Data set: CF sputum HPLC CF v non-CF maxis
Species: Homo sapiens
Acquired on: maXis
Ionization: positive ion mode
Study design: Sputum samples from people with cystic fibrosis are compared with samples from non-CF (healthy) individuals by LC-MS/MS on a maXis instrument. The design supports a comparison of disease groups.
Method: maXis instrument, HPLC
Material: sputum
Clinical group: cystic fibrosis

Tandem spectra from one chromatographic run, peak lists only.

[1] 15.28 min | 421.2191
mz,intensity
104.053,9
120.081,24
127.085,16
129.102,100
132.101,10
136.077,43
137.079,9
141.102,18
147.113,8
166.086,18
186.123,38
187.127,13
221.093,7
225.105,15
243.145,17
249.156,13
267.116,13
267.139,8
272.133,8
282.157,13
298.187,10
299.154,17
300.166,20
317.161,17
329.151,9
349.184,9
374.190,9
406.207,16

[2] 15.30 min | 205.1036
mz,intensity
81.110,3
90.953,3
105.068,7
115.054,31
116.058,4
117.057,20
117.932,3
118.065,100
119.069,11
127.055,5
130.065,21
131.071,10
132.080,26
132.122,3
141.058,3
142.066,25
143.073,57
144.081,29
145.086,4
146.060,33
147.062,10
148.062,3
155.061,5
159.092,4
162.079,3
170.060,10
188.070,4
189.070,3

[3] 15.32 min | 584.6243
mz,intensity
116.071,13
120.081,30
132.106,8
136.074,36
137.077,16
165.053,25
169.125,9
182.082,100
217.133,49
244.166,13
245.129,23
263.139,10
280.136,10
314.136,9
329.151,18
357.148,12
394.194,15
417.197,12
426.204,28
427.211,12
437.196,9
441.191,10
442.865,10
443.214,9
455.712,9
457.232,10
466.242,13
510.927,10

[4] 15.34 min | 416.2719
mz,intensity
110.071,34
120.081,16
127.086,11
129.102,100
155.081,23
156.077,67
157.078,15
187.071,16
199.176,11
200.139,33
215.137,13
225.173,12
229.156,20
231.130,12
242.197,12
270.193,29
284.124,40
284.171,29
300.156,30
355.157,11
355.208,22
355.278,45
366.244,13
371.191,24
376.214,16
383.277,89
384.278,22
397.206,25

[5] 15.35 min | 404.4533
mz,intensity
110.070,18
119.049,21
120.081,79
121.084,14
123.043,17
129.103,100
130.104,17
136.075,94
147.045,14
165.056,34
166.088,11
171.110,8
182.081,43
183.081,13
217.132,12
222.125,12
223.107,9
226.116,9
231.125,19
240.135,78
241.140,13
242.135,10
243.145,10
251.148,9
258.145,15
306.150,10
360.195,10
369.202,9

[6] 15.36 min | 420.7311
mz,intensity
101.072,12
120.081,28
129.101,40
130.086,13
136.076,14
147.111,20
160.112,7
166.085,13
176.108,12
186.122,10
199.180,18
201.123,8
202.083,14
203.117,8
218.150,8
221.128,100
222.129,30
231.109,11
249.123,9
278.154,37
280.155,9
284.127,11
297.153,11
308.177,16
315.167,19
331.139,8
349.147,15
391.233,10

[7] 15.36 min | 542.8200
mz,intensity
118.087,24
120.082,27
132.102,17
136.076,16
159.079,14
186.089,15
187.142,30
197.124,15
199.181,100
200.185,40
201.123,17
203.103,49
213.084,14
215.142,30
217.131,17
227.174,31
228.180,18
229.122,26
230.113,14
231.098,61
232.099,18
259.104,15
302.134,48
325.186,15
381.168,16
414.196,16
480.490,14
510.296,14

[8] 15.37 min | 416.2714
mz,intensity
110.071,32
120.082,13
127.088,18
129.102,76
155.081,25
156.076,80
157.102,26
187.070,25
200.139,13
213.080,13
215.140,17
229.154,38
242.199,13
243.135,13
266.119,14
266.157,14
270.192,31
284.126,34
284.171,30
300.151,17
301.159,19
355.205,14
355.282,43
371.200,14
376.208,22
383.277,100
384.277,19
397.203,20

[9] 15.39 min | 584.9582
mz,intensity
119.049,12
120.080,33
121.085,9
130.087,10
136.076,28
165.056,16
166.087,8
172.022,8
182.081,100
184.089,9
185.093,7
203.098,10
215.138,9
217.137,18
240.086,8
244.140,7
245.123,13
267.111,12
312.195,9
321.154,8
329.150,14
387.223,9
397.854,7
426.202,27
442.867,11
447.200,7
573.286,9
582.294,7

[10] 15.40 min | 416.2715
mz,intensity
102.055,20
110.072,36
120.080,35
129.102,100
143.117,17
155.081,30
156.077,72
157.131,16
169.065,17
187.071,36
204.138,18
229.154,91
230.157,31
231.165,17
243.134,20
253.164,17
266.115,47
271.054,17
284.126,28
285.142,18
286.175,17
300.151,18
301.163,24
355.207,42
355.277,36
376.222,22
383.276,73
384.276,37

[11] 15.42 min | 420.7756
mz,intensity
101.072,10
120.080,32
129.104,23
130.085,13
136.075,18
147.112,24
166.087,20
182.082,11
188.071,15
199.180,100
200.184,12
203.119,12
213.083,13
221.128,54
222.127,12
227.177,26
231.101,14
259.091,14
277.118,14
278.150,20
284.124,33
285.126,9
307.679,41
308.180,18
315.167,13
331.231,15
340.192,10
397.205,24

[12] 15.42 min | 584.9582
mz,intensity
110.071,21
120.078,49
129.104,17
130.979,12
136.074,55
157.138,11
165.054,80
182.081,100
201.085,11
205.082,17
215.140,15
217.131,31
229.125,16
229.153,11
245.126,26
267.109,14
280.124,14
286.138,12
315.165,13
329.154,13
377.238,12
426.201,38
427.207,21
438.223,12
443.868,12
472.270,11
514.250,23
555.930,12

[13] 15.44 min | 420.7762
mz,intensity
120.080,34
129.101,32
130.087,17
136.075,29
147.113,32
155.081,13
166.085,19
182.080,24
186.124,17
187.071,13
199.179,100
212.101,16
214.156,16
218.149,12
221.127,40
227.174,13
240.097,25
284.121,48
285.129,11
307.678,37
308.178,15
312.192,10
340.188,13
355.158,12
369.216,13
371.189,12
371.213,10
397.207,23

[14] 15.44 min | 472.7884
mz,intensity
102.056,13
118.088,19
120.080,26
129.102,31
132.102,81
136.076,38
137.081,12
150.055,12
157.095,12
159.078,14
173.093,21
197.129,14
201.087,20
202.081,18
205.096,13
215.138,21
217.121,14
229.150,30
230.156,17
231.173,21
235.120,15
240.134,14
243.103,12
249.157,100
279.096,15
320.135,17
344.141,18
348.689,12

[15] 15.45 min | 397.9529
mz,intensity
102.053,17
110.070,58
113.072,12
116.067,11
120.081,100
121.085,16
129.101,30
130.063,11
136.077,15
147.063,11
166.086,24
167.089,12
185.053,14
187.145,21
188.071,30
201.124,26
203.065,17
205.102,15
225.096,13
226.119,13
228.105,11
247.135,13
260.141,25
267.108,26
294.167,24
325.157,13
333.180,16
378.685,11

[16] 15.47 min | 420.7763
mz,intensity
110.070,16
120.081,44
129.103,39
130.086,23
136.076,55
145.099,13
147.113,19
155.084,21
159.094,18
173.129,15
182.079,14
187.071,14
195.078,15
199.180,100
200.186,35
201.186,14
205.101,17
212.100,15
214.160,14
221.130,14
227.174,31
284.123,32
300.149,16
307.681,65
331.229,15
369.214,13
397.203,14
398.277,23

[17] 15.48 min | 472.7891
mz,intensity
116.070,13
120.080,17
129.102,28
130.102,13
132.103,87
136.075,27
137.081,16
143.119,21
155.081,13
165.053,14
166.089,16
173.129,15
199.184,13
201.127,15
217.118,13
227.177,19
228.132,13
229.158,18
230.116,20
231.172,33
243.135,18
244.095,14
245.187,19
249.158,100
251.149,14
260.198,13
263.111,13
390.121,12

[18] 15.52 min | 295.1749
mz,intensity
90.053,4
91.053,12
100.116,4
107.047,7
114.092,4
119.049,29
120.049,6
120.080,7
121.068,4
124.036,4
124.052,4
129.099,4
130.107,4
131.059,4
136.075,100
137.988,4
138.058,4
141.102,4
148.096,4
181.133,4
186.074,4
202.874,4
206.066,4
217.998,4
231.036,4
254.170,4
269.067,4
277.004,4

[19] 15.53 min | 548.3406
mz,intensity
129.102,12
131.086,13
132.099,13
136.076,14
166.085,12
187.106,20
199.180,100
200.144,15
200.182,14
213.089,16
215.144,17
216.099,13
216.144,13
226.181,12
227.173,62
229.154,13
231.100,23
243.135,22
244.168,23
245.080,14
249.158,21
263.134,13
302.137,13
328.221,20
426.235,12
504.213,13
510.264,13
539.820,15

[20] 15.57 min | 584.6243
mz,intensity
120.080,26
129.100,10
133.063,10
136.074,32
159.111,15
165.056,26
171.111,13
182.080,100
183.086,15
184.075,10
185.162,13
189.072,10
201.121,13
215.137,13
216.098,10
217.134,21
227.111,15
229.158,11
230.157,20
231.096,12
249.159,13
345.141,11
350.212,10
393.847,11
426.201,41
427.207,11
428.193,10
582.394,11

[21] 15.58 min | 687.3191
mz,intensity
133.061,48
136.076,80
137.078,9
207.110,8
217.107,7
229.155,9
230.113,15
248.087,44
249.092,8
249.160,84
250.163,22
251.101,16
252.106,10
277.155,100
278.156,20
279.097,61
280.100,8
392.179,13
393.142,18
394.125,20
411.151,47
412.156,14
435.187,11
440.216,13
441.220,6
524.231,13
555.240,11
687.316,7

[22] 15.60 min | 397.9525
mz,intensity
102.056,23
109.063,13
110.071,63
113.072,17
115.087,15
120.081,100
121.085,16
129.101,19
138.065,21
169.062,18
185.053,16
201.128,17
215.133,21
225.100,14
225.127,12
229.158,17
231.113,27
235.113,13
239.114,16
243.099,14
250.129,13
255.146,14
267.109,42
287.110,12
315.660,11
320.154,14
326.141,15
379.190,14

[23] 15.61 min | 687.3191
mz,intensity
133.061,27
134.063,4
136.075,52
137.080,6
230.074,9
230.114,7
248.088,34
249.159,74
250.164,15
251.104,9
252.108,5
277.154,100
278.158,23
279.098,33
280.101,7
339.167,5
357.176,4
365.134,5
376.111,7
392.179,6
393.138,8
411.150,48
412.154,8
435.190,11
440.217,10
441.223,5
524.236,6
555.247,7

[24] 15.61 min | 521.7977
mz,intensity
120.066,25
121.069,9
136.076,100
137.081,9
147.044,13
205.094,9
215.141,12
219.132,24
220.137,12
230.078,28
233.129,14
243.129,11
261.122,26
277.120,16
279.132,14
295.132,13
342.094,9
344.118,10
359.117,13
371.200,13
380.715,14
398.721,25
399.215,16
412.723,13
413.220,9
440.247,18
440.762,14
462.249,9

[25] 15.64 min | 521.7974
mz,intensity
102.053,26
119.047,16
121.070,17
132.101,20
136.076,100
157.099,16
173.131,21
181.061,15
187.106,16
200.136,17
219.136,54
229.157,18
230.073,24
261.122,18
262.133,17
270.185,16
279.134,19
295.128,20
340.202,16
359.120,16
380.723,20
390.721,17
398.723,30
412.718,20
413.224,17
440.250,26
440.747,22
448.256,17

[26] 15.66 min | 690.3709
mz,intensity
136.076,18
167.082,8
185.092,10
185.127,16
201.121,5
233.095,6
249.158,17
250.117,5
250.161,9
251.104,14
256.165,17
268.129,11
277.155,17
278.161,5
279.102,6
286.143,11
310.179,6
338.141,5
353.219,5
357.173,9
387.217,6
411.151,6
417.181,7
435.192,100
436.193,19
437.193,10
506.226,13
507.230,8

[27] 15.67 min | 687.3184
mz,intensity
136.077,28
157.099,7
185.093,11
185.129,12
189.090,9
190.055,8
233.095,11
248.089,11
249.162,19
250.161,12
251.103,13
256.168,17
268.130,17
277.156,41
279.098,13
280.103,7
286.140,20
338.139,9
353.215,8
357.178,7
387.219,11
394.121,7
411.154,13
417.185,7
435.190,100
436.192,20
506.227,14
523.290,9

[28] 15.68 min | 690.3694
mz,intensity
136.076,5
185.094,14
185.129,16
189.088,4
233.096,10
248.087,6
249.161,6
250.117,6
251.106,24
252.107,5
253.101,5
256.136,4
256.164,10
268.126,8
277.155,9
278.155,4
286.138,11
338.138,6
357.181,7
387.219,5
399.170,5
411.148,5
417.175,5
435.190,100
436.193,20
437.192,11
506.227,18
507.231,6

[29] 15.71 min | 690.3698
mz,intensity
157.097,8
157.134,13
185.091,21
185.129,20
215.137,16
233.095,18
251.105,31
256.133,9
256.163,23
268.130,13
270.141,9
277.157,8
286.139,24
310.178,9
321.152,8
338.137,11
357.176,16
387.227,28
388.229,13
399.165,15
411.150,8
417.181,12
435.190,100
436.195,42
437.185,14
474.253,12
506.226,23
541.286,9

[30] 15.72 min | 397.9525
mz,intensity
110.071,21
113.071,10
120.081,100
127.055,8
129.102,19
130.086,9
136.073,14
141.067,8
143.119,8
155.092,11
156.082,9
159.077,11
166.084,10
169.131,11
172.074,8
225.127,8
231.113,19
232.109,10
239.113,15
244.127,14
252.139,9
263.144,9
267.113,12
285.136,8
357.136,9
362.722,10
369.232,17
377.191,7
